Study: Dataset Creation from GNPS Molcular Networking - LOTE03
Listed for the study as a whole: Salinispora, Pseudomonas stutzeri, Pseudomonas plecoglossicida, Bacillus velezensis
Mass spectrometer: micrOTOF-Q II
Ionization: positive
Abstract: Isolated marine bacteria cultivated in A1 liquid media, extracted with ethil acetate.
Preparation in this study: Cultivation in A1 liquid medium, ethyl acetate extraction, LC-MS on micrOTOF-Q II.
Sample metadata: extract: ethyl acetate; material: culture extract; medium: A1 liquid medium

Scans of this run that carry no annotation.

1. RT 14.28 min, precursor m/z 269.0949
strong (>30%): 115.055 140.049 167.064 251.076
medium (5-30%): 91.051 93.050 95.085 105.044 113.027 116.057 117.084 120.042 121.056 126.971 128.062 130.071 133.999 136.065 141.052 143.142 153.109 156.066 168.064 185.071 200.190 208.167 223.092 252.070 267.126
weak (<5%): 169.052 188.162 250.830 251.756 253.061

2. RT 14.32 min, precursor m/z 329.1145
strong (>30%): 118.062 120.041 136.074 148.039
medium (5-30%): 91.048 92.044 94.059 104.047 105.030 117.055 119.065 121.039 130.030 132.043 146.058 149.042 176.038
weak (<5%): 137.076 194.044 283.106 329.114

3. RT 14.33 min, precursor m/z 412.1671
strong (>30%): 259.087 277.095
medium (5-30%): 120.042 129.053 130.045 260.090 278.099 329.085
weak (<5%): 105.062 121.047 133.048 155.059 156.076 275.116 279.106 330.097 394.183 394.307

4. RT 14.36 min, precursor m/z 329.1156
strong (>30%): 118.062 120.041 136.074 148.039
medium (5-30%): 91.047 92.045 94.059 104.045 105.032 117.055 119.064 121.039 130.028 132.043 146.056 149.040 176.038
weak (<5%): 137.075 194.047 283.108 329.114

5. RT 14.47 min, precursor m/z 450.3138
strong (>30%): 98.091 419.269 450.310
medium (5-30%): 420.271
weak (<5%): 99.095 401.259 421.276

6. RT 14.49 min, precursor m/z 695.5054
strong (>30%): 288.199
medium (5-30%): 271.173 289.203 290.186
weak (<5%): 95.081 109.093 272.176 276.203 291.234 354.275 372.286 408.313

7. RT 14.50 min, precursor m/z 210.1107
strong (>30%): 115.052 117.056
medium (5-30%): 116.048 128.054 140.051 141.059 142.050 143.062
weak (<5%): 89.028 98.054 102.045 103.050 113.034 114.041 118.055 129.058 130.061 134.054 144.054 155.073 167.062

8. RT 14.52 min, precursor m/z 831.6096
strong (>30%): 337.254 354.278 408.310 409.313
medium (5-30%): 319.241 338.253 355.283 372.290 373.287 390.294 425.336 815.609 816.621 817.610
weak (<5%): 320.244 356.276 391.297 410.307 424.287 426.337

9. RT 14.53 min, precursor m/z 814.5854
strong (>30%): 354.278 355.266 373.274 408.311
medium (5-30%): 319.240 337.252 338.255 356.267 372.290 374.280 390.300 391.290 409.314 781.561
weak (<5%): 320.242 353.250 371.265 797.556 799.575

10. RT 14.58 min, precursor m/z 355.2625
strong (>30%): 355.262
medium (5-30%): 105.067 109.093 119.082 319.234 337.122 337.250 338.258
weak (<5%): 91.052 95.079 99.067 103.046 104.054 117.068 121.094 130.064 145.099 260.116 261.184 262.113 264.047 283.145 290.118 291.044 292.115 294.243 299.190 300.205 301.197 308.128 309.146 318.124 321.148 321.242 335.123 336.121

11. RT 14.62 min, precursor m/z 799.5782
strong (>30%): 347.094 356.261 373.275 391.099 392.095 393.231
medium (5-30%): 135.121 174.059 271.165 278.214 287.060 293.157 325.106 339.236 346.112 355.271 357.226 359.233 367.124 369.094 369.198 373.100 374.174 374.276 375.251 376.117 377.110 381.125 387.058 393.370 394.153 395.131 395.243 396.127 504.145 783.543

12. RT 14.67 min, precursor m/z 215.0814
strong (>30%): 103.052 130.063
medium (5-30%): 91.048 92.051 94.050 102.044 104.059 106.048 115.044 117.051 118.042 119.038 120.039 128.069 131.066 140.042 141.056 155.053
weak (<5%): 97.997 105.075 109.006 113.044 114.053 116.052 122.075 129.050 132.062 133.046 142.058 145.991 146.058 156.072 174.057 183.075 195.095 203.243
